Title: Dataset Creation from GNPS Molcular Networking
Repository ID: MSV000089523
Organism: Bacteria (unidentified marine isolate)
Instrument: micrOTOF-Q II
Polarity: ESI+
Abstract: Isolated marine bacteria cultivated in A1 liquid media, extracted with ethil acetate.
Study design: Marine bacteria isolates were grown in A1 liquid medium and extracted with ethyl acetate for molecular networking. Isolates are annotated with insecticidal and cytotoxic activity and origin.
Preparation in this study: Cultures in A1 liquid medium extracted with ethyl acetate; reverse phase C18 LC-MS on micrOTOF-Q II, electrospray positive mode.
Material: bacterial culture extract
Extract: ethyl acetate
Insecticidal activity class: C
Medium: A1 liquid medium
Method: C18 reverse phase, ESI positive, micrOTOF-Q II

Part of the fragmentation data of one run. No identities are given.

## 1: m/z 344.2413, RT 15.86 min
MZ: [96.086,102.052,109.094,119.079,120.063,123.114,275.196,280.224,281.225,298.238,308.234,326.233,327.230,342.108,344.238]
RelativeIntensity: [5,37,10,4,49,5,7,14,5,19,4,100,16,5,17]

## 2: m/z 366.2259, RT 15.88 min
MZ: [95.059,96.050,105.073,109.094,110.062,125.935,126.036,130.061,135.080,155.120,240.753,263.116,264.079,265.172,266.120,267.071,272.167,277.212,279.196,280.018,294.107,296.195,302.245,304.221,305.222,311.226,320.281,322.273,333.135,335.134,347.169,348.209,350.218,351.214,364.255,366.222]
RelativeIntensity: [1,1,2,1,1,1,1,1,1,1,1,1,1,2,1,1,1,2,1,1,1,1,1,19,6,1,1,1,2,1,2,10,4,3,2,100]

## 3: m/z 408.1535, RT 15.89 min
MZ: [103.050,105.069,106.070,109.032,109.095,120.078,135.082,256.105,263.079,264.100,266.119,271.140,278.244,281.111,289.176,291.078,293.097,294.134,309.082,319.060,321.095,329.210,330.102,339.245,353.245,361.790,362.137,371.265,372.255,389.260,390.133,390.272,391.250,392.214,406.257,408.152]
RelativeIntensity: [5,6,9,7,5,11,6,5,35,5,8,9,6,7,11,16,6,9,56,5,5,5,5,6,16,5,22,14,5,11,7,11,6,26,91,100]

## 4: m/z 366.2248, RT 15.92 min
MZ: [96.037,98.075,107.113,109.101,111.046,115.048,121.033,130.062,136.064,156.069,182.094,259.182,260.143,264.208,265.166,266.124,277.205,283.063,284.098,291.191,294.114,304.217,305.214,310.305,317.133,320.194,322.210,323.296,329.217,330.222,332.261,334.055,348.217,350.210,351.212,366.223]
RelativeIntensity: [1,1,1,2,1,1,1,1,1,1,1,2,1,1,2,11,1,1,1,4,4,11,4,1,1,1,4,1,1,2,3,1,12,23,3,100]

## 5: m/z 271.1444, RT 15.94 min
MZ: [91.051,92.050,93.049,94.062,95.068,107.075,108.076,109.069,115.078,116.039,117.074,122.086,123.086,130.158,131.048,133.073,135.091,136.087,137.108,153.107,271.148]
RelativeIntensity: [13,5,5,4,9,7,12,9,5,5,4,6,13,8,4,9,100,15,4,4,58]

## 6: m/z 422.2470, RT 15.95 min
MZ: [91.048,105.063,107.040,109.094,111.039,117.071,119.084,120.075,130.070,279.132,290.118,297.077,310.016,317.204,320.118,321.109,323.251,335.224,336.209,350.202,353.245,360.241,367.288,371.253,372.146,372.263,385.302,386.321,389.253,389.875,403.306,404.233,405.257,406.264,420.240,422.247]
RelativeIntensity: [1,3,1,1,1,2,2,2,3,1,1,1,1,3,1,2,1,4,3,1,9,2,1,6,2,2,11,2,1,1,2,9,1,3,3,100]

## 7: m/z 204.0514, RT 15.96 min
MZ: [102.046,103.045,104.044,105.080,117.054,120.039,128.050,129.055,130.063,133.060,160.026,161.040,176.050]
RelativeIntensity: [100,17,11,4,70,5,26,98,12,7,4,10,8]

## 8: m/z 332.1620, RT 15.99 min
MZ: [95.080,101.056,104.058,105.036,106.062,107.091,109.066,110.065,117.093,120.035,129.055,130.062,133.049,139.066,142.045,143.087,154.065,161.130,260.094,278.114,279.212,283.143,284.131,285.120,288.098,289.147,295.221,297.138,297.223,298.209,302.122,305.182,312.221,314.215,319.106,321.147]
RelativeIntensity: [70,100,27,68,31,48,27,27,27,34,45,66,58,30,19,28,22,17,19,47,47,21,25,27,23,21,50,35,33,23,22,20,69,57,19,23]

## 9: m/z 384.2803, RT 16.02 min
MZ: [91.045,93.065,95.073,102.050,105.068,106.049,107.071,108.081,109.100,110.060,120.062,121.099,123.101,126.043,131.085,136.056,154.078,255.126,261.213,277.211,279.225,280.232,291.197,306.273,320.259,322.263,338.280,350.210,350.278,364.247,365.249,366.259,367.265,368.251,369.062,382.233]
RelativeIntensity: [7,7,7,5,12,62,7,5,7,7,9,9,5,11,7,8,5,5,10,11,66,11,5,5,7,19,8,8,7,9,21,100,31,9,5,7]

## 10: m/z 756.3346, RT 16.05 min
MZ: [314.125,315.126,342.121,343.125,344.235,366.229,410.257,411.266,412.260,415.211,416.236,597.278,625.271,626.277,756.332]
RelativeIntensity: [100,30,61,12,5,7,23,8,4,29,4,5,33,20,46]

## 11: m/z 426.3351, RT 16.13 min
MZ: [98.091,364.302,380.328,381.330,382.338,424.302,426.335]
RelativeIntensity: [8,2,34,9,2,6,100]

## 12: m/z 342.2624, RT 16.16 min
MZ: [91.049,93.064,95.078,102.052,120.063,284.121,296.245,298.228,303.010,323.249,324.251,326.229,340.113,342.264]
RelativeIntensity: [5,7,7,22,39,5,6,15,7,7,8,100,5,14]

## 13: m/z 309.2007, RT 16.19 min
MZ: [51.932,91.050,105.063,115.052,119.071,120.072,125.091,129.969,130.068,165.879,169.065,255.098,263.202,264.149,266.127,275.199,276.100,279.092,283.056,285.083,289.157,291.066,291.186,292.180,302.120,306.693,307.103,309.201]
RelativeIntensity: [1,8,11,6,3,8,6,4,5,2,5,5,5,1,7,4,7,4,6,3,5,3,3,3,2,3,5,100]

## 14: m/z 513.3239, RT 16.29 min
MZ: [105.031,107.036,107.074,109.099,112.089,113.059,117.060,120.065,131.077,156.037,307.167,322.234,337.248,338.261,339.268,340.262,350.146,351.159,355.264,373.272,379.090,395.293,458.327,459.293,460.312,464.280,467.336,476.327,477.292,478.304,479.301,480.305,493.324,497.307,498.240,511.334]
RelativeIntensity: [59,25,30,32,18,18,18,20,21,19,22,22,100,47,32,30,22,19,43,30,22,20,86,63,62,49,24,48,42,27,22,20,21,18,27,59]

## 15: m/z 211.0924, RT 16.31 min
MZ: [115.053,116.054,139.052,140.048,141.054,142.062,168.067,169.076,211.092]
RelativeIntensity: [100,13,7,32,8,6,7,13,5]

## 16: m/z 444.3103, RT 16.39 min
MZ: [95.082,101.062,105.065,106.049,107.079,110.103,132.081,143.058,250.108,272.149,273.161,280.256,283.117,290.205,301.115,307.107,311.225,332.099,339.266,344.268,357.130,362.308,364.273,376.255,377.270,386.167,390.114,408.306,409.323,410.296,411.292,424.285,426.329,428.326,437.692,442.272]
RelativeIntensity: [18,16,23,19,19,16,34,21,18,71,33,16,26,21,18,23,47,25,100,16,15,37,30,20,22,16,20,24,16,26,29,34,43,81,16,31]

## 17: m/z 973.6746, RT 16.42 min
MZ: [106.045,321.243,322.253,339.264,340.268,444.308,445.309,446.327,458.314,459.326,462.321,463.322,476.333,477.343,480.328,481.333,482.335,494.329,495.343,959.642]
RelativeIntensity: [7,5,4,12,13,71,38,5,4,6,23,15,7,8,100,84,13,7,5,4]

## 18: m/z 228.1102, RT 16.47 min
MZ: [97.007,99.022,112.022,113.027,126.035,127.037]
RelativeIntensity: [4,12,4,10,100,9]

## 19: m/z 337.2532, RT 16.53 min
MZ: [103.059,116.047,119.053,121.059,135.089,144.029,209.935,258.151,259.125,259.309,265.111,268.088,273.126,279.108,280.093,293.221,293.729,293.929,294.162,295.153,298.320,301.171,304.918,308.881,317.963,319.233,320.256,335.176]
RelativeIntensity: [40,29,32,38,36,10,13,41,31,17,100,42,19,34,41,34,8,6,36,27,4,28,9,18,22,36,23,32]

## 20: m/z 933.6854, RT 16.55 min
MZ: [283.148,326.121,337.256,338.256,339.248,378.087,398.275,399.137,401.302,403.215,412.275,454.331,455.333,455.982,456.328,457.354,472.356,473.343,474.338,489.738,491.342,492.346,508.369,509.363,510.364,511.378,525.379,526.397,528.267,529.139,529.319,530.346,681.133,752.106,917.650,918.656]
RelativeIntensity: [7,8,10,25,10,8,8,10,7,10,13,62,100,8,37,7,14,40,17,8,9,8,72,98,14,13,32,65,17,8,12,15,11,7,8,10]

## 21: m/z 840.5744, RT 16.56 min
MZ: [120.058,317.198,335.211,355.264,367.185,368.279,373.262,374.264,382.304,392.243,397.294,398.295,414.277,415.306,416.285,418.298,419.312,431.273,432.276,433.285,434.260,436.268,437.277,473.301,840.564]
RelativeIntensity: [6,5,6,10,5,5,7,10,4,6,4,10,11,5,16,18,9,100,97,45,19,93,5,5,25]

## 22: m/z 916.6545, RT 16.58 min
MZ: [109.097,288.127,319.226,322.245,337.292,339.288,361.109,362.165,367.153,373.260,376.170,408.335,425.288,427.093,437.111,456.342,458.308,468.127,476.298,492.298,493.152,493.311,494.332,495.315,508.364,509.373,510.220,510.366,511.171,511.320,512.170,512.323,517.158,604.296,655.714,902.653]
RelativeIntensity: [13,13,12,11,18,15,11,17,12,29,15,14,11,12,15,21,14,11,20,11,11,16,100,24,38,44,15,33,28,44,11,20,12,11,15,11]

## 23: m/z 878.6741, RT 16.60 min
MZ: [109.107,271.208,355.264,356.269,357.266,363.296,364.304,365.314,373.281,374.271,381.311,382.316,383.328,384.318,399.328,400.329,401.332,417.330,418.340,426.315,427.318,453.355,454.362,455.350,470.381,471.386,472.249,472.386,473.193,475.330,845.627,861.634,862.643,863.645,863.951,864.634]
RelativeIntensity: [13,8,25,52,19,45,33,13,27,20,100,79,37,10,33,35,24,52,51,25,35,15,32,19,50,78,14,28,13,13,13,8,83,88,9,32]

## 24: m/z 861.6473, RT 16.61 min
MZ: [107.080,109.099,136.112,280.137,296.095,308.137,309.139,355.276,356.272,363.291,364.289,373.270,381.318,382.315,383.334,399.321,400.322,414.267,417.333,418.331,419.333,425.297,431.462,435.328,436.333,437.185,452.256,453.289,454.220,454.332,455.190,456.194,457.267,808.600,826.647,844.649]
RelativeIntensity: [4,7,4,57,8,5,7,11,9,11,7,8,20,21,10,31,30,6,20,17,10,6,5,5,8,5,6,7,12,18,100,32,5,8,5,7]

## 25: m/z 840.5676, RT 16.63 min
MZ: [102.048,105.065,120.064,279.226,335.216,372.257,374.266,380.270,381.275,382.285,397.297,398.289,399.294,400.298,414.280,415.290,416.291,417.265,418.311,424.299,425.292,426.302,431.275,432.278,433.281,434.248,435.255,436.103,436.262,438.286,439.286,440.288,840.556]
RelativeIntensity: [6,5,14,9,7,7,6,18,7,10,4,74,33,11,11,5,26,4,55,6,5,8,72,100,41,94,20,6,65,5,4,11,10]

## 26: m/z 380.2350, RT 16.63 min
MZ: [95.069,96.078,97.064,105.043,106.051,107.082,119.084,120.062,123.067,137.093,143.103,148.120,185.078,236.780,263.183,267.068,273.187,275.189,277.212,278.246,293.097,295.242,296.089,297.990,305.131,318.122,319.012,321.194,347.098,360.265,361.229,362.213,363.306,364.244,365.306,378.224]
RelativeIntensity: [25,39,34,29,29,54,56,73,27,31,27,26,31,29,29,100,26,60,69,25,43,26,31,32,35,27,27,25,25,31,25,48,71,70,29,59]

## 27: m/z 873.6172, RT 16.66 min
MZ: [109.098,337.250,338.262,339.261,353.228,355.267,373.278,381.309,397.285,399.318,410.309,412.286,413.285,414.301,415.312,417.323,424.297,425.294,426.326,430.302,431.298,432.290,448.295,449.306,450.297,453.361,465.326,466.302,467.313,468.250,469.304,470.384,516.280,637.396,859.623,861.643]
RelativeIntensity: [18,36,21,36,19,47,51,100,33,56,20,91,75,27,22,34,62,39,32,54,58,40,66,87,45,17,18,65,89,78,26,54,22,16,24,48]

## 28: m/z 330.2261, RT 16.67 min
MZ: [95.084,97.098,105.067,106.068,107.084,110.099,112.050,119.082,120.063,123.121,124.120,128.051,130.067,134.087,146.062,152.091,175.139,260.072,266.223,267.248,273.061,276.206,280.148,283.144,291.056,295.116,295.202,296.177,299.104,303.075,310.084,310.767,312.224,312.702,313.211,328.174]
RelativeIntensity: [68,29,65,18,26,41,28,24,24,51,21,22,17,26,22,24,18,26,21,27,18,21,19,23,19,17,26,18,23,21,28,17,100,17,37,50]

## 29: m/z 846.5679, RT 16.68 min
MZ: [376.286,377.273,378.282,420.265,421.269,438.281,439.284,440.295,441.298]
RelativeIntensity: [9,5,7,13,5,65,43,100,23]

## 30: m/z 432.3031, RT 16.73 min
MZ: [102.057,105.073,106.061,109.094,111.022,112.103,119.070,120.084,128.063,137.042,153.100,183.989,239.121,285.198,315.034,315.204,321.255,339.260,340.269,342.258,343.242,348.113,354.260,357.259,357.378,358.138,368.293,377.287,380.280,394.309,395.303,412.289,413.299,414.298,415.285,416.260]
RelativeIntensity: [9,8,6,7,6,6,6,8,7,9,7,6,6,6,6,9,18,50,8,6,6,6,10,7,6,6,7,6,7,13,10,23,43,100,7,8]

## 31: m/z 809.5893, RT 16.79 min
MZ: [102.050,106.047,120.064,324.248,342.263,343.264,344.269,360.274,361.274,362.280,432.307]
RelativeIntensity: [9,12,36,4,100,47,6,98,48,9,5]

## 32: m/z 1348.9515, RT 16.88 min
MZ: [414.298,415.301,416.305,432.309,433.313,434.310,450.320,451.328,899.633,900.634,901.637]
RelativeIntensity: [100,28,5,99,29,4,28,8,90,54,17]

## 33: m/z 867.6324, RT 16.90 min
MZ: [120.060,257.134,282.261,316.279,355.262,365.297,366.341,377.157,382.287,383.298,384.296,400.305,401.307,402.303,403.276,404.306,414.312,418.313,418.442,419.167,419.320,420.315,421.144,421.251,422.261,423.131,435.383,440.296,450.312,451.313,452.278,453.268,454.181,468.222,494.386,532.358]
RelativeIntensity: [41,4,5,4,7,8,5,4,19,23,6,32,24,14,6,4,7,100,5,4,79,22,8,6,19,7,4,11,13,11,11,6,6,4,5,4]

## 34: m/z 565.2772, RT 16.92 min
MZ: [105.039,266.126,267.132,284.148,294.119,295.126,296.134,304.108,309.099,316.114,318.172,332.200,393.189,394.188,433.171,450.214,452.208,530.339,546.396,563.332]
RelativeIntensity: [5,97,20,6,100,11,4,4,8,13,8,8,65,7,4,18,7,9,8,12]

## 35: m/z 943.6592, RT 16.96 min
MZ: [102.050,120.064,314.203,321.262,322.255,339.269,340.264,341.273,354.280,432.309,436.284,440.293,444.322,452.266,453.297,454.253,458.316,459.334,460.334,476.328,477.341,478.337,494.348,495.351,496.357,497.335,929.624]
RelativeIntensity: [5,17,4,5,9,8,15,5,5,4,7,6,4,17,14,6,36,34,7,12,13,9,86,100,37,5,5]

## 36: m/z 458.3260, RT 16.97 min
MZ: [99.072,102.045,111.044,120.062,122.055,130.059,131.080,136.054,144.047,261.053,263.075,270.198,275.194,278.211,283.171,295.217,306.240,310.229,325.223,328.249,329.180,330.209,339.266,340.204,352.260,358.083,364.256,384.268,405.280,422.294,424.300,429.168,438.292,440.250,456.159,456.337]
RelativeIntensity: [14,14,42,97,14,22,13,18,18,13,16,15,20,14,16,14,16,55,15,100,14,14,19,15,16,14,18,15,15,18,42,16,19,24,28,37]

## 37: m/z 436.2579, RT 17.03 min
MZ: [91.051,103.057,105.039,120.077,317.208,319.241,333.195,335.224,337.243,365.138,367.264,370.270,374.264,375.266,381.310,392.230,393.238,396.174,400.300,401.308,416.262,417.234,417.323,418.259,419.257,420.263,434.255,436.264]
RelativeIntensity: [1,1,1,2,2,1,1,2,1,1,1,1,8,3,1,2,1,1,1,1,1,1,1,4,1,2,2,100]

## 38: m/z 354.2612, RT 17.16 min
MZ: [95.080,96.045,97.061,102.057,113.048,117.069,120.065,123.070,139.125,143.066,144.086,149.057,260.075,262.096,263.125,266.222,275.176,279.159,294.155,297.091,307.150,308.251,317.245,318.253,319.154,322.132,326.113,336.285,337.088,337.295,338.145,338.257,339.166,340.273,352.108,352.215]
RelativeIntensity: [41,54,58,53,94,62,96,42,59,54,51,49,49,65,51,56,55,55,45,46,46,55,56,53,54,40,55,100,49,49,50,65,53,95,55,86]

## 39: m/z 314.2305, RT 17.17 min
MZ: [90.050,91.054,95.082,97.094,101.107,104.053,105.080,107.052,109.097,110.131,115.096,116.046,126.034,130.060,131.083,144.041,146.065,235.183,252.155,255.084,261.204,268.208,270.096,270.228,277.208,281.119,284.096,295.156,295.958,296.155,297.118,298.133,298.233,299.749,312.134,312.290]
RelativeIntensity: [58,37,36,22,26,52,41,54,29,27,27,23,32,39,29,20,20,24,16,26,28,25,24,27,26,19,49,34,22,61,22,55,100,16,24,18]

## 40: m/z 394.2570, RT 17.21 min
MZ: [91.050,101.063,102.090,105.072,107.080,117.060,120.060,131.101,144.100,205.991,256.170,264.144,273.098,277.210,280.258,295.110,298.116,308.093,309.078,309.161,313.252,322.119,325.253,331.250,332.248,333.136,333.237,343.261,346.297,351.220,361.279,366.267,376.237,377.239,378.256,392.248]
RelativeIntensity: [20,22,22,32,37,29,25,23,22,20,20,28,20,69,26,31,39,20,19,23,22,30,60,20,66,20,20,24,25,24,53,25,59,26,100,58]
